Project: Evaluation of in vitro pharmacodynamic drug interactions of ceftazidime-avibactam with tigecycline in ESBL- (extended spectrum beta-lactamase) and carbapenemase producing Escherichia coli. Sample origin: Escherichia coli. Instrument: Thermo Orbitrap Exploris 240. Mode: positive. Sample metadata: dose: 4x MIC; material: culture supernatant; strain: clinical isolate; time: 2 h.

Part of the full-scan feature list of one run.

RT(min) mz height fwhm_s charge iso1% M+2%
6.00 357.2130 5.2e6 8 1 17 -
6.00 247.1174 2.1e6 10 - - -
6.00 247.1006 1.4e6 7 - - -
6.00 344.1451 9.0e5 7 - - -
6.00 114.0912 8.8e5 9 - - -
6.00 74.0599 8.7e5 24 - - -
6.01 578.3212 3.3e6 7 1 26 -
6.01 90.0548 2.8e6 20 - - -
6.01 706.3794 8.6e5 6 - - -
6.01 566.3000 7.7e5 9 - - -
6.01 603.3163 7.3e5 7 1 29 -
6.01 61.7780 6.9e5 5 - - -
6.03 543.3130 1.8e6 8 1 19 -
6.03 248.1105 1.7e6 7 - - -
6.03 150.0538 1.6e6 4 - - -
6.03 248.1076 1.6e6 7 - - -
6.03 643.3472 1.1e6 7 1 28 -
6.03 152.0623 1.1e6 7 - - -
6.03 681.3837 8.1e5 7 1 42 -
6.04 699.3404 7.0e6 7 1 32 -
6.04 471.2810 6.7e6 20 1 23 -
6.04 201.1233 6.7e6 8 1 12 -
6.04 372.1561 5.8e6 9 1 19 5
6.04 173.1283 5.6e6 9 1 7 -
6.04 565.3091 5.2e6 13 - - -
6.04 471.2922 2.4e6 7 1 22 -
6.04 358.1607 1.9e6 7 1 27 -
6.04 355.1610 1.3e6 7 - - -
6.04 215.1325 1.2e6 14 - - -
6.04 737.2965 9.5e5 7 1 36 -
6.04 376.1531 9.1e5 8 1 31 -
6.04 61.7781 7.5e5 4 - - -
6.04 150.0633 7.2e5 17 - - -
6.04 72.0795 6.9e5 9 - - -
6.04 66.2535 6.7e5 6 - - -
6.04 644.3314 6.6e5 4 - - -
6.04 493.2144 6.4e5 6 - - -
6.06 552.2514 7.4e6 5 1 26 8
6.06 511.2869 3.4e6 9 1 31 14
6.06 721.3226 2.5e6 7 1 33 -
6.06 606.3158 7.8e5 10 - - -
6.07 655.3143 3.3e6 5 1 29 -
6.07 61.0105 2.7e6 7 - - -
6.07 575.3215 2.0e6 7 1 32 -
6.07 677.2961 1.7e6 6 1 33 -
6.07 628.2997 1.2e6 7 1 24 -
6.07 129.1021 1.1e6 15 - - -
6.07 228.4172 8.8e5 11 - - -
6.07 218.1207 6.3e5 18 - - -
6.07 693.2702 6.0e5 4 - - -
6.09 520.2794 5.4e6 9 1 34 4
6.09 344.1038 3.8e6 6 1 15 9
6.09 532.2795 2.9e6 8 1 22 -
6.09 611.2881 1.1e6 4 - - -
6.09 150.0829 8.9e5 8 - - -
6.09 445.2652 8.3e5 7 - - -
6.09 633.2708 6.2e5 7 - - -
6.11 591.3162 6.5e6 5 1 29 -
6.11 378.2020 4.8e6 8 1 15 -
6.11 328.1298 2.6e6 6 1 10 -
6.11 138.0548 2.0e6 9 - - -
6.11 667.3768 1.5e6 10 1 27 -
6.11 657.3244 1.2e6 7 1 35 -
6.11 613.2982 9.9e5 5 1 46 -
6.11 531.2953 9.9e5 6 - - -
6.11 508.2794 8.0e5 5 - - -
6.12 330.2021 4.9e6 7 1 18 -
6.12 102.0548 4.0e6 12 1 6 -
6.12 151.0575 2.7e6 11 - - -
6.12 72.0806 2.7e6 12 - - -
6.12 151.0552 1.3e6 11 - - -
6.12 316.1976 1.1e6 8 - - -
6.12 663.3700 1.1e6 7 1 34 -
6.12 87.0262 1.1e6 12 - - -
6.12 519.2555 9.1e5 10 1 35 -
6.12 109.0632 8.4e5 13 - - -
6.12 511.2190 6.3e5 15 - - -
6.14 211.1440 3.0e6 7 1 13 -
6.14 287.1732 2.3e6 7 - - -
6.14 183.1491 1.8e6 7 1 15 -
6.14 251.1137 1.6e6 9 - - -
6.14 400.1864 1.3e6 8 - - -
6.14 505.2764 1.2e6 7 - - -
6.14 197.1283 1.2e6 7 - - -
6.14 320.1965 8.5e5 11 - - -
6.14 615.3703 8.0e5 6 - - -
6.14 527.1929 6.7e5 12 - - -
6.14 71.5445 6.1e5 6 - - -
6.15 308.1578 4.8e6 7 1 14 -
6.15 470.2969 3.3e6 8 1 24 -
6.15 593.3260 3.0e6 5 1 25 -
6.15 138.0484 1.7e6 12 - - -
6.15 245.1494 1.3e6 9 - - -
6.15 465.2316 1.0e6 10 - - -
6.15 302.2072 9.9e5 9 1 26 -
6.15 609.3002 7.5e5 5 - - -
6.15 601.3543 6.6e5 7 - - -
6.15 169.1334 6.5e5 7 - - -
6.15 728.4177 6.5e5 5 - - -
6.17 348.2028 6.7e6 14 1 21 -
6.17 491.2500 2.8e6 6 1 26 -
6.17 400.2189 2.7e6 14 - - -
6.17 645.3808 2.1e6 9 1 35 -
6.17 352.1865 1.4e6 8 1 15 -
6.17 511.3232 1.2e6 6 1 38 -
6.17 204.1362 8.4e5 8 - - -
6.17 481.2054 7.5e5 11 - - -
6.17 231.0973 6.7e5 13 - - -
6.18 457.2655 2.4e6 21 1 29 -
6.18 556.3334 1.3e6 8 1 31 -
6.18 185.1284 1.2e6 9 - - -
6.18 483.2921 7.9e5 12 1 25 -
6.18 205.1431 6.5e5 10 - - -
6.18 659.3969 6.5e5 6 - - -
6.20 443.2497 5.1e6 13 1 22 5
6.20 527.2820 2.0e6 7 1 29 -
6.20 313.1214 1.2e6 6 - - -
6.21 419.1446 4.5e6 5 1 22 -
6.21 369.2495 9.5e5 10 - - -
6.21 375.1550 6.4e5 5 - - -
6.21 401.2223 6.1e5 13 - - -
6.23 157.1334 2.8e6 10 1 8 -
6.23 588.3596 1.3e6 6 1 38 -
6.23 203.1329 1.0e6 7 - - -
6.23 457.2767 6.1e5 8 1 24 -
6.24 555.2443 1.3e6 17 1 34 -
6.24 733.4332 1.1e6 6 1 42 -
6.24 396.2105 7.7e5 6 - - -
6.24 412.1839 7.3e5 6 - - -
6.24 229.1182 6.6e5 14 - - -
6.26 60.0555 2.4e6 6 - - -
6.26 599.3755 8.7e5 6 - - -
6.27 473.2828 9.1e5 6 - - -
6.27 508.2874 7.5e5 7 - - -
6.29 60.0555 3.8e6 8 - - -
6.29 209.1283 2.4e6 9 - - -
6.29 452.1904 9.3e5 9 1 25 -
6.29 456.2086 8.8e5 7 - - -
6.29 436.2165 7.3e5 10 - - -
6.29 674.3859 7.1e5 7 - - -
6.29 227.1520 6.3e5 11 - - -
6.29 426.2347 6.0e5 8 - - -
6.31 414.2345 4.7e6 9 1 19 -
6.31 487.1949 9.7e5 12 - - -
6.31 471.2210 8.6e5 14 1 28 -
6.31 399.2237 7.0e5 11 - - -
6.32 585.3599 3.3e6 11 1 34 6
6.32 419.2611 2.2e6 9 1 20 -
6.34 449.2392 6.4e6 11 1 25 4
6.34 226.1298 4.1e6 7 1 12 -
6.34 172.0967 3.2e6 7 1 10 -
6.34 441.2341 3.1e6 14 1 24 -
6.34 359.1447 2.8e6 7 1 22 -
6.34 90.0548 2.8e6 33 - - -
6.34 200.1029 2.6e6 17 - - -
6.34 215.1457 1.6e6 8 - - -
6.34 215.1443 1.6e6 7 - - -
6.34 429.2705 1.4e6 13 1 26 -
6.34 215.1322 1.1e6 10 - - -
6.34 683.3712 1.1e6 17 - - -
6.34 195.0874 1.1e6 5 - - -
6.34 431.2499 9.7e5 8 - - -
6.34 360.1956 6.7e5 7 - - -
6.34 226.0822 6.1e5 20 - - -
6.34 215.1476 6.0e5 10 - - -
6.35 145.1083 6.1e6 6 1 5 -
6.35 320.1714 5.4e6 7 1 13 -
6.35 120.0806 5.4e6 17 - - -
6.35 582.3241 3.5e6 9 1 33 -
6.35 462.2344 1.2e6 7 1 30 -
6.35 191.1178 1.1e6 6 - - -
6.35 238.1202 8.0e5 5 - - -
6.35 86.0949 6.4e5 9 - - -
6.35 554.3179 6.3e5 17 - - -
6.37 719.4175 6.1e6 5 1 34 11
6.37 491.2499 4.4e6 7 1 26 -
6.37 243.1338 4.0e6 17 1 14 -
6.37 130.0497 2.9e6 9 - - -
6.37 741.3993 1.7e6 6 1 26 -
6.37 215.1335 1.2e6 6 - - -
6.37 157.0970 1.0e6 7 - - -
6.37 415.2659 8.3e5 7 - - -
6.37 225.1234 8.3e5 23 - - -
6.37 675.3910 7.9e5 10 - - -
6.37 645.4172 6.2e5 7 1 43 -
6.38 398.1686 7.0e6 7 1 16 7
6.38 382.1947 6.2e6 7 1 15 -
6.38 574.3440 3.9e6 18 1 32 -
6.38 638.3386 1.5e6 7 1 30 -
6.38 592.3547 1.3e6 7 1 23 -
6.38 444.2449 1.2e6 9 - - -
6.38 472.2761 9.5e5 8 - - -
6.38 757.3733 8.4e5 5 1 33 -
6.38 361.2101 8.1e5 7 - - -
6.38 233.1398 7.7e5 12 - - -
6.38 233.1970 6.2e5 8 - - -
6.40 74.0599 2.6e6 11 - - -
6.40 380.1927 2.5e6 8 1 25 -
6.40 212.0375 1.2e6 7 - - -
6.40 315.2216 1.2e6 19 - - -
6.40 74.0586 8.6e5 11 - - -
6.42 187.1440 5.2e6 14 1 10 -
6.42 281.1494 3.9e6 7 1 16 -
6.42 238.1072 1.8e6 7 - - -
6.42 327.1186 1.0e6 6 1 23 -
6.42 288.1915 1.0e6 19 - - -
6.43 255.1313 3.1e6 8 1 10 -
6.43 234.1466 2.3e6 10 - - -
6.43 126.0773 1.9e6 7 - - -
6.43 271.1053 1.1e6 9 - - -
6.45 116.0898 2.5e6 14 - - -
6.45 233.1428 2.2e6 7 - - -
6.45 366.2023 1.5e6 7 1 22 -
6.45 530.3180 7.9e5 21 - - -
6.45 97.0759 7.3e5 15 - - -
6.45 465.2916 6.2e5 7 - - -
6.46 499.2759 2.0e6 9 1 25 -
6.46 397.2556 8.8e5 13 - - -
6.46 488.2533 8.7e5 21 - - -
6.46 591.2867 6.5e5 7 - - -
6.46 414.1667 6.3e5 6 - - -
6.48 556.3337 8.1e5 11 - - -
6.49 320.1966 7.2e6 15 1 15 -
6.51 387.2599 9.1e5 7 - - -
6.52 521.2713 2.2e6 6 1 24 -
6.52 346.1971 2.0e6 8 1 18 -
6.52 456.2450 1.7e6 8 1 17 -
6.52 313.1215 1.2e6 6 - - -
6.52 241.1545 1.1e6 53 - - -
6.54 376.1863 3.0e6 7 1 21 -
6.54 148.0967 1.5e6 18 - - -
6.54 416.1789 1.4e6 6 1 20 -
6.54 462.2321 1.2e6 8 1 23 -
6.54 199.1076 1.1e6 9 - - -
6.54 419.2500 1.0e6 7 1 27 -
6.54 598.3182 8.9e5 8 - - -
6.56 314.2185 7.2e6 19 - - -
6.56 432.1528 1.0e6 6 1 32 -
6.57 455.2497 1.2e6 7 1 20 -
6.57 369.1533 9.6e5 8 - - -
6.57 175.1076 7.0e5 11 - - -
6.59 331.1973 3.9e6 7 1 14 -
6.59 412.1825 2.0e6 7 1 19 -
6.59 245.1606 1.7e6 7 - - -
6.59 529.2613 1.2e6 6 - - -
6.59 353.1793 1.0e6 7 1 27 -
6.59 214.1549 1.0e6 12 - - -
6.59 344.1451 9.9e5 7 - - -
6.60 448.2762 2.1e6 5 1 20 -
6.60 518.3179 1.5e6 11 1 27 -
6.60 403.2550 8.9e5 6 - - -
6.62 529.2974 3.3e6 7 1 27 -
6.62 118.0887 2.9e6 9 - - -
6.62 421.2654 2.3e6 6 1 27 -
6.62 83.0490 1.2e6 6 - - -
6.62 435.2811 8.0e5 6 - - -
6.63 318.2021 5.0e6 11 - - -
6.63 324.1317 8.2e5 7 - - -
6.63 477.2916 6.8e5 7 - - -
6.63 619.3655 6.0e5 6 - - -
6.65 130.0861 5.8e6 8 1 10 -
6.65 326.1684 2.8e6 7 1 17 -
6.65 342.1424 2.3e6 7 1 15 -
6.65 119.0831 1.6e6 12 - - -
6.65 308.1578 1.2e6 7 - - -
6.65 518.2340 1.0e6 5 1 22 -
6.65 516.3022 9.1e5 7 - - -
6.65 607.3655 6.7e5 4 - - -
6.66 359.1447 3.1e6 6 1 16 -
6.66 401.1552 2.4e6 6 1 15 -
6.66 661.3759 1.4e6 5 - - -
6.66 476.2238 1.4e6 7 1 24 -
6.66 338.1684 1.3e6 22 - - -
6.66 245.1495 1.1e6 16 - - -
6.66 156.0765 1.1e6 6 - - -
6.66 313.1327 9.2e5 10 - - -
6.66 173.1283 9.1e5 29 - - -
6.66 380.1791 8.8e5 7 - - -
6.66 523.2760 7.5e5 5 - - -
6.66 84.0807 6.5e5 24 - - -
6.66 396.1527 6.3e5 5 - - -
6.68 300.2028 3.7e6 10 - - -
6.68 118.0832 2.9e6 9 - - -
6.68 76.0941 2.9e6 12 - - -
6.68 429.2706 1.8e6 6 - - -
6.68 118.1041 1.0e6 10 - - -
6.68 354.1424 9.4e5 21 - - -
6.68 474.2076 6.8e5 4 - - -
6.68 245.1242 6.8e5 18 - - -
6.68 673.3754 6.1e5 4 - - -
6.69 130.0861 7.1e6 5 1 8 -
6.69 123.1029 4.8e6 13 - - -
6.69 475.2216 1.1e6 6 - - -
6.69 319.2054 7.1e5 10 - - -
6.71 156.0766 1.1e6 4 - - -
6.73 344.1450 5.1e6 6 1 13 -
6.73 383.2400 1.3e6 8 - - -
6.73 178.0861 1.3e6 6 - - -
6.73 366.1272 9.0e5 5 - - -
6.73 301.2061 6.0e5 9 - - -
6.74 198.1236 4.7e6 10 1 12 -
6.74 459.2083 3.1e6 6 1 25 -
6.74 553.3339 2.3e6 19 1 33 -
6.74 305.1130 2.0e6 5 1 12 -
6.74 317.1897 1.3e6 26 - - -
6.74 312.1665 1.3e6 7 - - -
6.74 600.3344 1.0e6 8 - - -
6.74 683.3714 9.3e5 15 1 42 -
6.74 483.1692 7.9e5 5 - - -
6.74 634.2708 6.9e5 5 - - -
6.76 484.2874 3.5e6 6 1 25 -
6.76 131.0814 7.1e5 12 - - -
6.76 346.1608 6.0e5 5 - - -
6.76 344.1815 6.0e5 12 - - -
6.77 181.0971 1.4e6 9 - - -
6.77 513.2668 9.6e5 4 - - -
6.77 535.2272 9.5e5 13 - - -
6.79 260.1604 4.2e6 6 - - -
6.79 375.2234 1.2e6 5 - - -
6.79 282.1421 7.4e5 5 - - -
6.79 392.1817 7.1e5 4 - - -
6.80 292.1654 4.9e6 7 1 12 -
6.80 275.2075 3.1e6 64 1 17 -
6.80 200.1141 2.7e6 7 - - -
6.80 376.1901 1.6e6 7 - - -
6.80 171.1127 1.3e6 7 - - -
6.82 461.2602 5.6e6 6 1 28 -
6.82 228.1454 4.4e6 7 1 14 -
6.82 330.2022 3.3e6 7 1 18 -
6.82 519.2533 2.7e6 10 1 20 -
6.82 516.2182 1.9e6 6 - - -
6.82 199.1440 8.5e5 7 - - -
6.83 274.1760 6.0e6 6 1 14 -
6.83 116.0872 4.2e6 4 - - -
6.83 116.0529 3.3e6 8 - - -
6.83 399.1085 8.2e5 9 - - -
6.83 633.3810 7.4e5 5 - - -
6.83 296.1579 7.0e5 7 - - -
6.83 339.1660 6.6e5 7 - - -
6.83 514.1715 6.2e5 12 - - -
6.85 116.0644 1.9e6 12 - - -
6.85 223.1076 1.6e6 6 - - -
6.85 116.0804 1.1e6 13 - - -
6.85 570.3243 7.1e5 11 - - -
6.85 568.3084 6.4e5 7 - - -
6.86 286.2123 3.6e6 7 1 17 -
6.86 412.1900 1.1e6 6 - - -
6.86 417.2341 8.8e5 9 - - -
6.86 71.0620 7.5e5 19 - - -
6.86 241.1181 7.4e5 6 - - -
6.88 398.1685 4.6e6 6 1 18 -
6.88 702.4025 4.3e6 5 1 39 -
6.88 572.3285 3.5e6 7 1 29 -
6.88 365.1793 2.5e6 7 1 21 -
6.88 72.0795 1.2e6 6 - - -
6.88 746.4282 1.0e6 6 - - -
6.88 68.0493 9.2e5 11 - - -
6.88 70.0569 8.1e5 12 - - -
6.88 724.3836 7.2e5 6 - - -
6.88 645.4176 6.6e5 4 - - -
6.88 412.2188 6.2e5 13 - - -
6.90 640.3543 7.2e6 5 1 27 -
6.90 117.0674 5.4e6 15 - - -
6.90 741.3994 4.5e6 5 1 35 -
6.90 213.1597 4.2e6 6 - - -
6.90 475.2759 3.1e6 6 1 34 -
6.90 185.1648 2.0e6 6 - - -
6.90 361.2095 1.1e6 4 - - -
6.90 148.0603 1.1e6 4 - - -
6.90 517.2975 1.1e6 5 - - -
6.90 677.3493 1.0e6 6 - - -
6.90 381.1532 9.9e5 9 - - -
6.90 561.2914 7.6e5 4 - - -
6.90 757.3732 6.3e5 5 - - -
6.91 312.1664 1.2e6 6 - - -
6.91 74.0784 1.1e6 14 - - -
6.91 182.0810 9.0e5 11 - - -
6.91 261.1442 6.2e5 6 - - -
6.93 717.4021 7.5e6 5 1 31 -
6.93 318.1446 6.0e6 10 1 17 -
6.93 458.1919 3.9e6 6 1 23 -
6.93 143.1178 2.9e6 12 - - -
6.93 228.4166 1.4e6 16 - - -
6.93 399.2347 1.3e6 7 - - -
6.93 592.3548 1.1e6 6 1 40 -
6.93 739.3843 1.1e6 6 - - -
6.93 555.3130 1.0e6 10 - - -
6.93 521.2712 7.4e5 5 - - -
6.94 715.3865 5.4e6 5 1 37 -
6.94 380.1791 4.9e6 5 1 18 -
6.94 116.0538 4.1e6 7 - - -
6.94 271.1289 1.6e6 6 - - -
6.94 396.1531 1.5e6 5 - - -
6.94 700.3868 1.4e6 5 1 37 -
6.94 515.2818 1.0e6 5 - - -
6.94 288.1917 6.4e5 9 - - -
6.94 142.0861 6.3e5 27 - - -
6.96 346.1971 4.0e6 6 1 20 -
6.96 116.0756 2.1e6 10 - - -
6.96 570.3126 2.1e6 5 - - -
